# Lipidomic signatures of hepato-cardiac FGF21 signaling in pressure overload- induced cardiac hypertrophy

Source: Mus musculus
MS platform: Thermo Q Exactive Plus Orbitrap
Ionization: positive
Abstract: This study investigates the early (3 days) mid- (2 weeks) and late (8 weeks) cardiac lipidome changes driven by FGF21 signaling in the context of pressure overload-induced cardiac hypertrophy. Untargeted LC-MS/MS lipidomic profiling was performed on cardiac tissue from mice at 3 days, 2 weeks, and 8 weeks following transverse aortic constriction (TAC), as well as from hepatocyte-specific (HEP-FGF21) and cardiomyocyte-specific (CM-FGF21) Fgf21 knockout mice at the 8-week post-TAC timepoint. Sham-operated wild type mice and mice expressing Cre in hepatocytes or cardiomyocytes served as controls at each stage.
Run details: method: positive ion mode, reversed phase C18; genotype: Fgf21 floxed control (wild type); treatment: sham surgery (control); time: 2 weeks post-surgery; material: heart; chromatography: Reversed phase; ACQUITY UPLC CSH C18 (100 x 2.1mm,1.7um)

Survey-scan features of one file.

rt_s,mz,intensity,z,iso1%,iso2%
1013,193.1223,1.0e5,-,-,-
1013,436.2910,9.7e4,-,-,-
1015,966.8824,1.7e6,1,68,-
1015,940.8668,1.1e6,1,70,-
1015,922.8579,5.9e5,-,-,-
1015,1060.9257,5.8e5,1,78,-
1015,1080.9862,2.9e5,1,72,-
1015,884.8436,2.6e5,-,-,-
1015,1095.0035,2.5e5,1,71,-
1015,806.7961,2.0e5,-,-,-
1018,1036.9257,1.1e6,1,68,-
1018,1107.0038,1.9e5,-,-,-
1019,998.9110,1.4e6,1,74,-
1019,1063.9450,3.3e5,-,-,-
1020,916.8699,1.8e6,1,65,-
1020,942.8854,1.0e6,1,67,-
1020,894.8492,7.4e5,1,56,-
1020,619.6029,2.6e5,-,-,-
1020,1026.9786,1.9e5,-,-,-
1022,890.8540,1.5e6,1,64,-
1022,1018.9159,3.3e5,-,-,-
1022,1121.0204,1.7e5,1,71,-
1022,1108.0084,1.4e5,-,-,-
1024,992.8999,8.7e5,1,76,-
1024,846.8275,4.1e5,-,-,-
1026,1044.9886,2.1e6,1,77,28
1026,1056.9887,1.9e6,1,73,-
1026,1071.0045,1.7e6,1,72,-
1026,1054.9737,1.2e6,1,75,-
1026,1083.0048,8.2e5,1,73,-
1026,1097.0200,7.1e5,1,76,-
1026,966.8850,7.0e5,-,-,-
1026,965.8510,6.2e5,1,74,-
1026,992.8703,4.1e5,-,-,-
1026,195.1492,9.7e4,-,-,-
1026,168.1576,8.1e4,-,-,-
1027,976.9270,1.8e6,1,69,-
1027,1018.9732,1.2e6,1,69,-
1027,950.9116,6.1e5,-,-,-
1027,992.9571,4.2e5,-,-,-
1027,1039.9447,3.6e5,-,-,-
1027,1020.9299,1.9e5,-,-,-
1027,330.2281,1.1e5,-,-,-
1027,1109.0184,9.2e4,-,-,-
1027,447.3142,7.4e4,-,-,-
1029,994.9146,5.4e5,1,79,-
1029,1036.9618,1.8e5,-,-,-
1030,968.9001,5.4e5,1,64,-
1030,886.8587,2.8e5,1,65,-
1031,834.8277,7.1e5,1,58,-
1031,860.8433,5.3e5,1,63,-
1031,902.8903,1.7e5,1,66,-
1032,974.9117,1.5e6,1,69,-
1032,1127.0626,4.2e5,-,-,-
1032,1026.9427,3.2e5,-,-,-
1032,808.8121,2.6e5,-,-,-
1033,918.8858,1.0e6,1,62,19
1033,1000.9273,1.0e6,1,77,-
1033,948.8963,9.7e5,1,64,-
1033,970.9167,4.4e5,1,71,-
1033,960.9330,3.9e5,1,66,-
1033,619.6031,3.9e5,-,-,-
1033,922.8806,2.9e5,1,60,-
1033,988.9626,2.4e5,1,76,-
1033,1002.9793,2.2e5,1,75,-
1033,923.8416,1.1e5,-,-,-
1033,979.8670,9.4e4,-,-,-
1035,892.8704,9.1e5,1,66,-
1035,944.9016,8.1e5,1,66,23
1035,934.9176,3.7e5,-,-,-
1035,986.9487,3.0e5,1,73,-
1035,962.9462,2.7e5,-,-,-
1035,1028.9952,1.9e5,-,-,-
1035,666.6876,8.7e4,-,-,-
1035,964.9047,8.0e4,-,-,-
1036,874.8595,2.1e5,1,67,-
1037,1056.9905,1.0e6,1,78,-
1037,1085.0212,6.3e5,1,71,-
1037,1099.0372,5.8e5,1,85,34
1037,1019.8986,1.9e5,-,-,-
1038,1040.9586,6.9e5,1,76,-
1038,1111.0370,1.5e5,1,73,-
1038,1125.0523,1.5e5,-,-,-
1039,1030.9745,1.4e6,1,71,-
1039,1059.0043,9.4e5,1,74,23
1039,1073.0209,9.1e5,1,71,27
1039,993.8827,2.8e5,1,70,-
1039,962.9117,2.2e6,1,67,22
1039,1004.9589,7.9e5,1,70,34
1039,1047.0053,4.8e5,1,75,26
1039,967.8673,1.5e5,1,75,-
1039,1208.1627,9.7e4,1,85,-
1040,936.8960,5.9e5,1,66,-
1040,978.9437,2.1e5,1,79,-
1040,1067.9766,1.7e5,-,-,-
1040,1020.9908,1.5e5,-,-,-
1041,862.8593,4.4e5,1,62,18
1041,1022.9482,1.7e5,1,68,-
1042,914.8907,7.2e4,-,-,-
1043,888.8751,2.0e5,1,67,-
